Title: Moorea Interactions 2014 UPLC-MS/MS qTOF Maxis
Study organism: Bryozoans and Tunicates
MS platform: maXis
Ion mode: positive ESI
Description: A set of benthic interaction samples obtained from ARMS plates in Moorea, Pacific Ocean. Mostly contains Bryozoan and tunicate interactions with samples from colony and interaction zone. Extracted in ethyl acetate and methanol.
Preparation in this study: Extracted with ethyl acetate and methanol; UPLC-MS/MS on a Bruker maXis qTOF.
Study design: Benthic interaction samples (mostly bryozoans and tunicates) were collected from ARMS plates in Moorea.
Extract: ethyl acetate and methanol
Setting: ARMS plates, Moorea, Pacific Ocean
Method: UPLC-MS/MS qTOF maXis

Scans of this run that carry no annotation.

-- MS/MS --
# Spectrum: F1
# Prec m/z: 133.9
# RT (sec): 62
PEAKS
> (60.0, 505)
> (67.4, 396)
> (76.0, 297)
> (94.0, 346)
> (95.6, 257)
> (96.4, 109)
> (97.9, 396)
> (98.9, 337)
> (116.9, 1000)
> (123.0, 544)
> (133.9, 644)

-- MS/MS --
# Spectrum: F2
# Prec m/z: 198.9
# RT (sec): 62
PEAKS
> (80.7, 284)
> (91.1, 270)
> (98.6, 262)
> (98.9, 390)
> (100.8, 333)
> (101.5, 376)
> (107.1, 255)
> (116.9, 411)
> (120.0, 333)
> (122.9, 1000)
> (125.2, 312)
> (128.0, 312)
> (134.9, 312)
> (138.9, 879)
> (139.9, 255)
> (140.9, 347)
> (145.2, 433)
> (145.9, 433)
> (153.9, 340)
> (156.9, 610)
> (157.9, 262)
> (158.9, 553)
> (174.9, 305)
> (175.0, 383)
> (176.9, 376)
> (180.0, 284)
> (192.9, 369)
> (194.9, 326)

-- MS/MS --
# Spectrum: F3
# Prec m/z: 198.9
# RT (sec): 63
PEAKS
> (50.0, 318)
> (65.6, 209)
> (78.7, 202)
> (94.3, 279)
> (103.9, 318)
> (106.9, 318)
> (122.9, 310)
> (131.9, 318)
> (133.9, 233)
> (134.9, 349)
> (136.5, 326)
> (136.9, 434)
> (137.9, 240)
> (138.9, 1000)
> (139.9, 395)
> (140.9, 240)
> (140.9, 333)
> (148.9, 295)
> (150.9, 357)
> (151.9, 256)
> (156.9, 922)
> (158.9, 426)
> (168.9, 287)
> (170.9, 380)
> (174.9, 830)
> (175.9, 341)
> (176.9, 295)
> (191.9, 178)

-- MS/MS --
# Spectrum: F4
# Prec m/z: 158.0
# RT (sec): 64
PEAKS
> (75.2, 303)
> (88.9, 211)
> (97.9, 303)
> (98.4, 276)
> (104.9, 157)
> (106.9, 351)
> (107.4, 324)
> (115.9, 276)
> (116.2, 81)
> (116.9, 567)
> (118.9, 195)
> (121.9, 281)
> (124.9, 362)
> (125.9, 254)
> (133.9, 1000)
> (134.9, 49)
> (134.9, 81)
> (138.9, 86)
> (138.9, 281)
> (139.9, 232)
> (142.9, 195)
> (142.9, 319)
> (147.8, 130)
> (152.9, 335)
> (153.2, 59)

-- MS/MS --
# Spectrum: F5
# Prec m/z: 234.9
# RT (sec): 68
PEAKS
> (87.7, 420)
> (107.0, 500)
> (115.9, 440)
> (116.9, 410)
> (128.9, 490)
> (134.4, 690)
> (138.9, 400)
> (150.9, 700)
> (158.0, 560)
> (163.9, 420)
> (168.9, 440)
> (170.9, 530)
> (173.9, 430)
> (174.9, 550)
> (178.9, 470)
> (184.2, 410)
> (187.4, 410)
> (196.9, 500)
> (198.9, 850)
> (200.9, 700)
> (208.9, 420)
> (213.0, 390)
> (215.0, 490)
> (216.9, 380)
> (216.9, 1000)
> (223.0, 370)
> (232.9, 560)
> (234.9, 800)

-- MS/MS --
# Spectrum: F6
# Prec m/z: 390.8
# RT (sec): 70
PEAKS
> (50.8, 280)
> (73.2, 189)
> (88.4, 258)
> (148.6, 273)
> (149.0, 1000)
> (161.5, 288)
> (167.0, 326)
> (275.3, 371)
> (275.8, 144)
> (293.0, 220)
> (298.8, 432)
> (299.8, 364)
> (301.8, 386)
> (304.8, 341)
> (307.8, 379)
> (318.8, 280)
> (319.8, 303)
> (331.1, 386)
> (336.8, 326)
> (347.3, 288)
> (350.8, 265)
> (354.8, 348)
> (355.8, 356)
> (356.8, 182)
> (357.8, 295)
> (366.8, 250)
> (390.8, 189)
> (391.2, 212)

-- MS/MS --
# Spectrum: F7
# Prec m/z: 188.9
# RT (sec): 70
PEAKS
> (65.2, 387)
> (67.4, 484)
> (98.9, 365)
> (100.9, 462)
> (106.9, 108)
> (116.9, 387)
> (118.0, 247)
> (122.9, 656)
> (128.9, 376)
> (134.9, 1000)
> (136.9, 473)
> (138.9, 591)
> (138.9, 591)
> (140.9, 484)
> (141.6, 204)
> (141.7, 215)
> (147.0, 409)
> (150.6, 301)
> (152.9, 538)
> (153.9, 441)
> (156.9, 462)
> (157.9, 237)
> (158.9, 548)
> (174.9, 581)
> (175.9, 559)
> (188.9, 365)

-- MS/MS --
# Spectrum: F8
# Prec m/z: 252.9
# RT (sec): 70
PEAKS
> (48.6, 274)
> (59.4, 299)
> (64.2, 261)
> (64.7, 274)
> (98.0, 363)
> (107.0, 261)
> (128.1, 293)
> (129.0, 255)
> (133.9, 229)
> (136.9, 255)
> (139.0, 280)
> (164.9, 229)
> (172.0, 229)
> (181.4, 280)
> (187.4, 401)
> (190.3, 299)
> (193.9, 287)
> (198.9, 981)
> (199.9, 331)
> (200.9, 242)
> (208.9, 478)
> (216.9, 994)
> (226.9, 242)
> (234.9, 1000)
> (234.9, 439)
> (236.9, 312)
> (240.9, 331)
> (252.9, 287)

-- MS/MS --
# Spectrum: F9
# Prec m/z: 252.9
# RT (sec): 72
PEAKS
> (55.5, 387)
> (99.0, 271)
> (116.6, 271)
> (125.0, 335)
> (149.0, 303)
> (149.9, 355)
> (152.1, 374)
> (156.9, 271)
> (165.9, 277)
> (167.9, 264)
> (170.9, 264)
> (171.4, 264)
> (184.9, 264)
> (184.9, 284)
> (184.9, 303)
> (196.0, 277)
> (198.9, 961)
> (208.9, 264)
> (209.9, 290)
> (213.9, 316)
> (214.9, 387)
> (216.9, 1000)
> (217.9, 368)
> (218.8, 368)
> (222.9, 329)
> (234.9, 819)
> (235.9, 264)
> (236.9, 316)

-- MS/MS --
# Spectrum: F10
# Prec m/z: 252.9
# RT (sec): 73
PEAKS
> (66.8, 247)
> (72.9, 231)
> (83.8, 215)
> (116.9, 237)
> (117.0, 215)
> (121.9, 215)
> (136.0, 215)
> (137.5, 215)
> (146.3, 258)
> (147.8, 226)
> (158.9, 253)
> (159.0, 210)
> (167.9, 247)
> (168.9, 263)
> (192.9, 231)
> (198.9, 769)
> (199.9, 220)
> (199.9, 344)
> (200.9, 339)
> (216.3, 323)
> (216.9, 807)
> (217.9, 247)
> (218.9, 242)
> (220.9, 215)
> (234.9, 1000)
> (236.8, 215)
> (236.9, 290)
> (252.9, 441)

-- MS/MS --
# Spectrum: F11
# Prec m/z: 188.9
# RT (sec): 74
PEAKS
> (96.9, 271)
> (104.9, 245)
> (116.9, 88)
> (120.9, 214)
> (122.9, 1000)
> (124.9, 264)
> (126.9, 157)
> (142.9, 214)
> (160.1, 226)
> (168.9, 57)
> (174.9, 214)
> (176.9, 220)
> (187.1, 214)

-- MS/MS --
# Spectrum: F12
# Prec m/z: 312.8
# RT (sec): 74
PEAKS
> (131.0, 325)
> (134.9, 283)
> (136.0, 367)
> (153.0, 467)
> (176.9, 433)
> (217.8, 492)
> (219.3, 392)
> (226.9, 283)
> (228.8, 300)
> (232.8, 283)
> (241.8, 375)
> (243.9, 325)
> (258.8, 367)
> (258.8, 467)
> (270.3, 325)
> (276.8, 608)
> (276.9, 417)
> (278.8, 400)
> (281.8, 283)
> (283.1, 342)
> (284.9, 358)
> (285.8, 392)
> (288.8, 367)
> (294.8, 1000)
> (295.8, 350)
> (299.8, 433)
> (307.0, 467)
> (312.8, 292)
